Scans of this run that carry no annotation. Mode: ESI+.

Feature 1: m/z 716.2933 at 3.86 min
strong (>30%): 716.294 648.230
medium (5-30%): 649.235 576.245 338.174 378.114 577.250 270.112 650.238
weak (<5%): 508.183 379.125 646.208 588.248 377.107 616.207 714.278

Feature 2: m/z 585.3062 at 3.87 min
strong (>30%): 513.249 511.232 585.307 514.252
medium (5-30%): 512.238 583.293 201.102 287.139 527.263 185.105 311.138 159.091 528.277 515.255
weak (<5%): 510.218 371.187 255.146 202.106

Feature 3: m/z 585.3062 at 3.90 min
strong (>30%): 513.249 511.234 514.253
medium (5-30%): 585.307 512.237 201.101 527.267 583.293 185.106 287.136 159.091 311.139 329.150 202.104
weak (<5%): 515.257 528.264 371.188 411.216

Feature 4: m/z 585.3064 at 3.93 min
strong (>30%): 513.249 511.233 514.253
medium (5-30%): 528.285 585.306 130.064 527.266 512.236 287.137 185.106 583.290 201.102 329.150 515.260
weak (<5%): 159.091 583.237 382.197 529.286

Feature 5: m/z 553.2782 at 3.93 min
strong (>30%): 130.064 553.277
medium (5-30%): 481.221 177.103 159.089 185.070 402.203 535.270 331.181 175.087 406.211 482.232 203.080 131.066 185.106 157.098 407.213 279.150

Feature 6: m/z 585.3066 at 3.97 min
strong (>30%): 513.250 585.309
medium (5-30%): 514.253 130.063 528.283 511.236 527.265 287.138 201.101 343.114 185.106 512.238 515.256 329.148
weak (<5%): 583.296 159.090 311.141 553.284

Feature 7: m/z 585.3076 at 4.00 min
strong (>30%): 513.251
medium (5-30%): 514.252 585.308 287.138 185.108 527.265 201.099 511.234 515.255 528.268
weak (<5%): 512.238 329.148 567.299 159.091 130.063 341.151 583.293 313.152

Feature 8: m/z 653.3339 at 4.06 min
strong (>30%): 581.276 653.336 582.280 159.091
medium (5-30%): 329.150 551.264 449.238 595.299 253.132 95.048 651.322 578.277 583.281 399.193 579.263 327.135 596.296 423.222

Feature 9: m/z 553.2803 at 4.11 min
strong (>30%): 130.064 551.253
medium (5-30%): 553.279 131.067 185.068 177.100 132.078 205.096 203.082 174.090 200.106 175.085 535.272
weak (<5%): 523.260 162.089 202.121 157.100 406.212

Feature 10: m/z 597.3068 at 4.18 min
strong (>30%): 385.202 597.308 525.249 386.206
medium (5-30%): 526.252 185.106 201.101 299.138 326.165 399.217 539.270
weak (<5%): 141.053 426.272 159.089 113.058 457.263 341.151 284.194

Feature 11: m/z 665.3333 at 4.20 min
strong (>30%): 593.276 665.334 185.106 499.234 594.279
medium (5-30%): 591.260 563.266 159.090 463.247 595.287 663.316 95.048 253.132 575.263 592.263 500.236 255.148 497.217

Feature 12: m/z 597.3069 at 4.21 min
strong (>30%): 385.202 597.308 525.249
medium (5-30%): 386.205 185.106 526.257 201.100 326.166 299.139
weak (<5%): 159.090 399.215 457.260 141.053 387.208 197.108 327.165

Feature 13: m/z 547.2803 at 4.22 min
strong (>30%): 130.064 328.155
medium (5-30%): 245.116 146.059 310.142 131.066 529.267 422.193 329.157 438.157 217.119 227.106
weak (<5%): 137.094 185.068 189.125 145.098

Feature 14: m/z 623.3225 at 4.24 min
strong (>30%): 551.264 623.322 552.268
medium (5-30%): 299.137 159.090 449.234 565.281 95.048 253.132 553.271 369.180 423.219
weak (<5%): 606.299 566.282 457.224 311.138 300.142 450.233

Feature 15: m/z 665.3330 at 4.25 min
strong (>30%): 595.290 665.332 593.276 317.148 609.309
medium (5-30%): 185.107 596.295 499.232 594.279 159.089 253.132 95.048 353.150 437.234 411.190 591.264 255.148 610.307

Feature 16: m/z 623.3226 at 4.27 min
strong (>30%): 551.265 623.323 552.268
medium (5-30%): 299.138 159.090 449.233 565.282 95.048 553.272 253.132 369.180 457.223
weak (<5%): 606.300 297.122 423.218 312.145 437.234 311.140

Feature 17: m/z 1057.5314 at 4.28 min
strong (>30%): 513.273 130.064 529.270 531.287 495.268 530.250
medium (5-30%): 918.448 511.252 185.068 990.442 528.249 333.197 532.285 920.469 514.274 919.450 1055.494 165.091

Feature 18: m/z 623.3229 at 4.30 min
strong (>30%): 551.265 623.323 552.269
medium (5-30%): 299.139 159.090 449.232 565.281 95.048 253.131 369.180 553.272 423.220 457.222
weak (<5%): 312.144 311.139 606.300 540.007 450.234

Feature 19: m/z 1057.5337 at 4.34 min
strong (>30%): 918.456 919.457 529.270 130.063
medium (5-30%): 513.275 511.258 530.267 185.070 349.193 1055.475 531.284 514.279 493.248 331.180 528.223 512.262 495.263 531.250

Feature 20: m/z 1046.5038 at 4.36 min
strong (>30%): 1046.505
medium (5-30%): 978.443 979.445
weak (<5%): 518.238 980.443 1044.495 930.462 130.064 450.171 513.274 931.454 165.089 258.115 918.449 976.438 512.290 326.176 519.235

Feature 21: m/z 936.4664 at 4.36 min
strong (>30%): 936.468
medium (5-30%): 934.455 390.193
weak (<5%): 919.451 918.459 868.401 411.218 404.205 130.065 165.089 869.401 933.420 253.191 185.071 123.075 553.269 237.108 403.197

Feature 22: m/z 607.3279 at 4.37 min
strong (>30%): 535.270 607.328 185.105 441.230
medium (5-30%): 536.277 159.091 463.252 517.264 95.048 505.260 411.218 97.064 253.134 370.102 130.065 186.108 239.119 518.270

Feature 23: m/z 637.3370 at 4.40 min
strong (>30%): 565.279 563.265 637.337 635.322 287.137 566.284
medium (5-30%): 159.090 564.269 253.133 579.296 311.139 185.106 95.048 381.180 580.299 577.281 286.131 471.239

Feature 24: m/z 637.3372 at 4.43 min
strong (>30%): 565.280 637.339 563.264 287.137 566.282 579.296
medium (5-30%): 635.323 185.106 564.268 253.133 159.091 580.300 95.048 381.181 311.138 471.239 286.130 288.141

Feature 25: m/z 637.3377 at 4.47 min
strong (>30%): 565.281 637.339 287.138 566.284 579.297
medium (5-30%): 185.106 253.132 159.090 563.267 580.297 95.048 471.236 635.323 381.181 288.142 286.130 567.289 299.138

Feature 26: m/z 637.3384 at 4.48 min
strong (>30%): 565.281 637.339 287.138 566.285 579.297
medium (5-30%): 185.106 159.090 253.132 580.298 471.238 563.264 381.181 288.142 567.288 95.048 286.130 619.329 299.139

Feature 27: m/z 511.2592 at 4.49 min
strong (>30%): 437.233 438.236
medium (5-30%): 509.291 159.090 185.106 451.250 95.048 343.191 255.148 197.106 183.091 198.113 340.181 439.240
weak (<5%): 326.165 130.063 381.197 492.268

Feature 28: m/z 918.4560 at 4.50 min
strong (>30%): 918.456
medium (5-30%): 390.191
weak (<5%): 850.386 322.130 511.255 916.445 529.269 130.063 551.249 391.197 531.273 851.392 530.276 193.070 512.266 159.091 552.246 323.131

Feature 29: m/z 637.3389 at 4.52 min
strong (>30%): 565.281 637.338 287.138 566.285 579.298
medium (5-30%): 185.106 253.133 159.089 580.301 471.239 286.130 381.181 288.141 95.049 567.287 255.150 619.329
weak (<5%): 299.140

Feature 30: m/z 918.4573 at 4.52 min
strong (>30%): 918.455
medium (5-30%): 916.442 390.191 531.274 532.276 130.063 322.125
weak (<5%): 850.394 193.072 391.198 848.386 185.073 851.398 437.195 323.134 530.272 137.055 849.369

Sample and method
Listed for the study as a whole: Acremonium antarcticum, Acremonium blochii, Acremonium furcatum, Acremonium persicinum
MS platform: impact HD
Preparation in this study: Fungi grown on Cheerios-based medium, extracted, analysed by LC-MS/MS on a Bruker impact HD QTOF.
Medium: Cheerios-based medium
Method: LC-MS/MS, Bruker impact HD
Project: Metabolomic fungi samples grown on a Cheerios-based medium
